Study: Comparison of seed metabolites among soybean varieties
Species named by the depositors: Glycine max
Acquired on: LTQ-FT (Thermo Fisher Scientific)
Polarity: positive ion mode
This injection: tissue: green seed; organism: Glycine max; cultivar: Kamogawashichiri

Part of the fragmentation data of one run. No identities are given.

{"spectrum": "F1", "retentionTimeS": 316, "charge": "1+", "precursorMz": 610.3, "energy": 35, "mz": [174.2,195.1,196.1,224.2,236.2,336.3,337.3,348.1,365.3,366.3,368.3,369.4,380.2,381.3,395.4,396.5,397.3,398.3,399.3,436.3,437.3,448.2,449.2,450.3,577.4,578.4,592.4], "h": [0.042,0.181,0.026,0.032,0.084,0.024,0.021,0.029,0.124,0.048,0.121,0.026,0.022,0.024,0.050,0.109,0.986,0.245,0.042,0.172,0.034,1.000,0.294,0.043,0.231,0.094,0.039]}

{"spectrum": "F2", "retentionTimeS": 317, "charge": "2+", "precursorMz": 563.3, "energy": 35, "mz": [210.3,307.3,343.5,400.5,401.5,432.7,440.7,441.4,475.0,476.3,484.1,485.5,522.8,531.7,532.6,533.7,534.7,553.6,554.4,555.1,799.5,800.5,801.6,856.6,857.5,858.7,896.6,994.7], "h": [0.035,0.067,0.033,0.120,0.073,0.088,0.021,0.034,0.203,0.037,0.046,0.023,0.039,0.181,0.087,1.000,0.333,0.171,0.040,0.040,0.077,0.039,0.024,0.163,0.114,0.055,0.051,0.046]}

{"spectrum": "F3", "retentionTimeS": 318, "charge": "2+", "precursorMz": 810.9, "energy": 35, "mz": [439.4,456.3,510.3,538.5,609.3,658.3,665.8,666.6,680.1,680.9,681.6,722.8,723.6,727.4,728.1,729.0,736.3,737.1,738.1,788.3,789.1,793.3,794.0,994.5,995.6,1065.6,1066.6,1067.7,1136.7,1164.6,1165.7,1166.7,1221.7,1222.6,1223.6,1224.5], "h": [0.046,0.069,0.028,0.051,0.031,0.042,0.137,0.128,0.976,0.199,0.066,0.308,0.055,0.041,0.087,0.038,1.000,0.989,0.096,0.315,0.076,0.092,0.065,0.074,0.049,0.170,0.098,0.047,0.029,0.331,0.207,0.088,0.153,0.103,0.052,0.028]}

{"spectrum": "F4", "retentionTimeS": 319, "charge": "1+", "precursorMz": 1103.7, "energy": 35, "mz": [339.3,340.3,357.4,358.4,391.3,485.4,486.4,504.3,514.4,536.5,598.4,607.4,608.5,632.2,633.3,647.3,648.5,665.4,666.4,667.4,746.4,834.5,859.3,860.4,876.0,891.4,892.4,893.4,989.6,1043.6,1044.6,1045.6,1083.7,1084.6,1085.7], "h": [0.091,0.026,0.024,0.024,0.025,0.143,0.123,0.045,0.037,0.041,0.050,0.123,0.059,0.042,0.038,0.210,0.067,1.000,0.433,0.082,0.039,0.103,0.059,0.023,0.040,0.030,0.118,0.070,0.020,0.343,0.198,0.082,0.217,0.138,0.048]}

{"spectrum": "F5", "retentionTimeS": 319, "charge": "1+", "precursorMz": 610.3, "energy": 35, "mz": [174.2,195.1,196.1,224.1,236.2,336.3,348.3,354.3,365.2,366.3,368.3,369.4,380.3,381.3,395.2,397.3,398.3,399.3,413.2,414.4,434.3,436.2,437.3,448.3,449.3,450.3,511.0,512.9,577.3,578.3,579.5,591.5,592.4], "h": [0.034,0.117,0.023,0.024,0.107,0.028,0.024,0.022,0.155,0.041,0.135,0.032,0.024,0.022,0.056,1.000,0.303,0.033,0.044,0.020,0.034,0.110,0.027,0.949,0.203,0.049,0.077,0.030,0.236,0.088,0.020,0.023,0.051]}

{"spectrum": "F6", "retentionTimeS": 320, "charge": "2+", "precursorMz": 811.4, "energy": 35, "mz": [308.2,456.1,666.2,667.3,679.8,680.6,681.6,722.3,723.2,727.8,728.7,736.7,737.7,764.1,779.8,780.6,788.2,789.1,793.3,994.7,1065.6,1066.6,1136.6,1164.6,1165.6,1166.7,1221.6,1222.7,1223.6], "h": [0.031,0.022,0.179,0.036,0.338,0.302,0.027,0.065,0.071,0.064,0.023,1.000,0.204,0.023,0.026,0.025,0.169,0.029,0.048,0.062,0.070,0.030,0.027,0.203,0.082,0.025,0.090,0.071,0.037]}

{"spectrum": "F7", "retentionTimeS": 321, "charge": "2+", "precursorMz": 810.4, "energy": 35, "mz": [308.2,439.3,456.2,538.4,609.3,657.4,659.0,666.0,666.8,679.8,680.4,681.1,712.5,722.6,723.6,727.8,736.4,737.0,738.0,779.5,788.2,788.9,793.0,794.0,795.1,994.7,1065.6,1066.6,1067.6,1111.4,1164.5,1165.6,1166.7,1221.5,1222.7,1223.6], "h": [0.038,0.039,0.032,0.042,0.033,0.031,0.039,0.202,0.069,0.460,0.434,0.057,0.070,0.177,0.094,0.164,1.000,0.865,0.084,0.032,0.221,0.069,0.103,0.084,0.036,0.076,0.120,0.113,0.048,0.031,0.328,0.211,0.058,0.128,0.104,0.052]}

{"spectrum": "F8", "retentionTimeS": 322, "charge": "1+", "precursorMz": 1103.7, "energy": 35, "mz": [339.2,357.4,391.4,485.4,486.4,487.4,504.3,514.4,536.4,598.5,607.4,608.4,632.4,647.3,648.4,665.4,666.4,667.4,745.6,747.5,834.4,859.4,891.1,891.7,892.5,893.5,989.5,1043.5,1044.5,1045.5,1083.7,1084.7,1085.8], "h": [0.074,0.035,0.029,0.134,0.103,0.038,0.051,0.026,0.026,0.024,0.094,0.032,0.029,0.233,0.081,1.000,0.408,0.058,0.045,0.023,0.056,0.038,0.040,0.037,0.149,0.055,0.030,0.345,0.190,0.033,0.170,0.107,0.039]}

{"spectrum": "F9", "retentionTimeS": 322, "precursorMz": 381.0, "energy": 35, "mz": [283.0,310.1,311.2,312.0,313.0,314.1,334.9], "h": [0.281,0.061,0.241,1.000,0.115,0.096,0.037]}

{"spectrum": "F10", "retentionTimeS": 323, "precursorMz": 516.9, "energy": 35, "mz": [380.3,418.9,420.0], "h": [0.027,1.000,0.026]}

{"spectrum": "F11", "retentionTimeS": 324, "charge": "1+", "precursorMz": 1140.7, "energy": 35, "mz": [1010.9,1053.7,1054.7,1081.7,1082.7,1083.6,1084.7,1121.7,1122.7,1123.7,1124.7], "h": [0.037,0.029,0.026,1.000,0.687,0.256,0.076,0.407,0.224,0.110,0.022]}

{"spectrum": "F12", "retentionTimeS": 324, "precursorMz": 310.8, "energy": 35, "mz": [175.0,204.1,212.9,225.1,244.1,246.1,268.2,270.0,282.1,284.1,292.9], "h": [0.660,0.023,1.000,0.022,0.022,0.044,0.035,0.022,0.072,0.032,0.049]}

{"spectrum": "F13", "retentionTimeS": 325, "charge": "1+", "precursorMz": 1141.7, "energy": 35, "mz": [1010.5,1011.7,1053.6,1054.8,1081.6,1082.7,1083.7,1084.7,1111.7,1121.7,1122.7,1123.7,1124.7], "h": [0.045,0.027,0.037,0.029,1.000,0.612,0.235,0.089,0.027,0.381,0.236,0.112,0.030]}

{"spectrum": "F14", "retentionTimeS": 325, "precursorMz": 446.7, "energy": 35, "mz": [194.3,215.0,232.1,254.9,291.7,294.6,309.3,310.8,312.8,339.0,347.7,348.9,362.0,376.8,389.5,398.8,400.3,430.4], "h": [0.036,0.041,0.033,0.062,0.069,0.085,0.029,1.000,0.038,0.033,0.028,0.427,0.041,0.045,0.043,0.037,0.095,0.042]}

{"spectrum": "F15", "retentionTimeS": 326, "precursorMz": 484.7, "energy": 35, "mz": [212.9,232.1,316.0,317.5,348.8,349.8,352.4,397.1,398.5,399.7,401.1,402.0,416.8,437.2,437.9,438.9,439.9,440.8,461.4], "h": [0.058,0.081,0.223,0.022,0.365,0.031,0.025,0.068,0.088,1.000,0.147,0.023,0.059,0.047,0.371,0.038,0.032,0.025,0.023]}

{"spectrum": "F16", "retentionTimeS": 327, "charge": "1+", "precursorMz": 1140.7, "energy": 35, "mz": [914.5,1010.7,1011.7,1053.8,1054.6,1081.6,1082.7,1083.7,1084.7,1111.6,1121.7,1122.7,1123.8], "h": [0.021,0.045,0.024,0.031,0.029,1.000,0.590,0.217,0.057,0.031,0.375,0.208,0.089]}

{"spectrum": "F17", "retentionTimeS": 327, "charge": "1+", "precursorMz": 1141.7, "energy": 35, "mz": [1010.7,1011.7,1053.7,1055.8,1081.7,1082.7,1083.7,1084.6,1111.8,1121.8,1122.7,1123.8,1124.8], "h": [0.030,0.025,0.047,0.023,1.000,0.633,0.298,0.069,0.023,0.390,0.245,0.124,0.029]}

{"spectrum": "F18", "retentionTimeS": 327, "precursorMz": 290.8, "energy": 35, "mz": [123.1,206.9,208.0], "h": [0.029,1.000,0.021]}

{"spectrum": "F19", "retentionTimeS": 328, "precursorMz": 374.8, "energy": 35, "mz": [290.8,308.0], "h": [1.000,0.342]}

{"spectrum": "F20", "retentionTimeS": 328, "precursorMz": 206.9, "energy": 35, "mz": [122.9], "h": [1.000]}

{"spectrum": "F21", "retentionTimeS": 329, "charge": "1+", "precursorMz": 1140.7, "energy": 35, "mz": [914.5,1010.5,1011.7,1053.7,1054.6,1081.6,1082.7,1083.7,1084.8,1111.7,1121.7,1122.7,1123.8], "h": [0.020,0.052,0.030,0.022,0.029,1.000,0.571,0.216,0.056,0.022,0.368,0.201,0.095]}

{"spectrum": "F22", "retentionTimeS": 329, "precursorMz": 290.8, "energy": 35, "mz": [123.0,206.9,208.0], "h": [0.026,1.000,0.022]}

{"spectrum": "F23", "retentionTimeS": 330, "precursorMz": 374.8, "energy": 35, "mz": [290.8,308.0,314.9,357.1], "h": [1.000,0.245,0.029,0.023]}

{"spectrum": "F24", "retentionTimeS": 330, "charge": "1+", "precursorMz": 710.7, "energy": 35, "mz": [290.9,374.6,458.6,542.5,543.5,544.5,604.4,626.0,626.6,627.7,650.6], "h": [0.114,0.024,0.289,1.000,0.032,0.069,0.139,0.138,0.136,0.029,0.043]}

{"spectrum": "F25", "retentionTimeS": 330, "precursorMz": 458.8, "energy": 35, "mz": [206.9,290.8,374.7,398.9], "h": [0.166,1.000,0.259,0.027]}

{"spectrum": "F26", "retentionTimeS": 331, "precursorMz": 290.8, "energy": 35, "mz": [123.0,206.9,208.0], "h": [0.027,1.000,0.025]}

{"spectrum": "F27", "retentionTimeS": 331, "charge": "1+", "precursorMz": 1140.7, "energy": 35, "mz": [1010.5,1011.6,1053.7,1054.6,1081.7,1082.7,1083.7,1084.7,1111.7,1121.7,1122.7,1123.7,1124.6], "h": [0.053,0.032,0.037,0.034,1.000,0.600,0.233,0.057,0.023,0.380,0.256,0.105,0.020]}

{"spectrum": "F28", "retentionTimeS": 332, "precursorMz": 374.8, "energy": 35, "mz": [290.8,308.0,315.0], "h": [1.000,0.198,0.063]}

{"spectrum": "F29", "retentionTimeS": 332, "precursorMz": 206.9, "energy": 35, "mz": [122.9], "h": [1.000]}

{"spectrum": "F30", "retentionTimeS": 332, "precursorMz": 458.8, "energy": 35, "mz": [207.0,290.8,374.6,398.7], "h": [0.156,1.000,0.289,0.026]}

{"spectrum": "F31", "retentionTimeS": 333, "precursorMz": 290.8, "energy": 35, "mz": [123.1,206.9,208.0], "h": [0.029,1.000,0.024]}

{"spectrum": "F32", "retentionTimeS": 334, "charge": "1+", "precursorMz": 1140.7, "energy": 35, "mz": [879.4,1010.7,1011.6,1053.7,1054.7,1081.7,1082.7,1083.6,1084.7,1111.6,1112.9,1121.7,1122.7,1123.7,1124.7], "h": [0.024,0.042,0.027,0.035,0.045,1.000,0.591,0.268,0.059,0.032,0.027,0.338,0.243,0.077,0.023]}

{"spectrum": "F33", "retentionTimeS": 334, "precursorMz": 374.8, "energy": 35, "mz": [213.0,290.8,308.1,315.0], "h": [0.020,1.000,0.153,0.031]}

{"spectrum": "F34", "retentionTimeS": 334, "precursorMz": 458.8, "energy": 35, "mz": [207.0,290.8,374.7,398.8], "h": [0.160,1.000,0.275,0.035]}

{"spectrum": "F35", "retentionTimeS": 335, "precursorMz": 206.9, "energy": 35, "mz": [123.0], "h": [1.000]}

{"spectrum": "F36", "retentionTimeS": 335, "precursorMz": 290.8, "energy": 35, "mz": [123.0,206.8,208.0], "h": [0.027,1.000,0.022]}

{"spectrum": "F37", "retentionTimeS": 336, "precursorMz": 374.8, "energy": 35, "mz": [290.8,308.1], "h": [1.000,0.095]}

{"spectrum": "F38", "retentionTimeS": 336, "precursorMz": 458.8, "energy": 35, "mz": [206.9,290.8,374.7,398.8], "h": [0.157,1.000,0.283,0.026]}

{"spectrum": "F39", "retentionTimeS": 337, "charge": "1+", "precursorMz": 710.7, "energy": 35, "mz": [290.9,374.7,458.1,458.7,502.6,541.9,542.6,543.6,544.6,574.5,603.9,604.6,624.9,625.8,626.5,646.5,664.7], "h": [0.082,0.026,0.039,0.232,0.032,0.170,1.000,0.047,0.027,0.062,0.024,0.064,0.043,0.127,0.198,0.057,0.026]}

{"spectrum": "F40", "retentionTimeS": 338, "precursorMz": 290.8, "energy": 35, "mz": [123.0,206.9,207.9], "h": [0.025,1.000,0.022]}
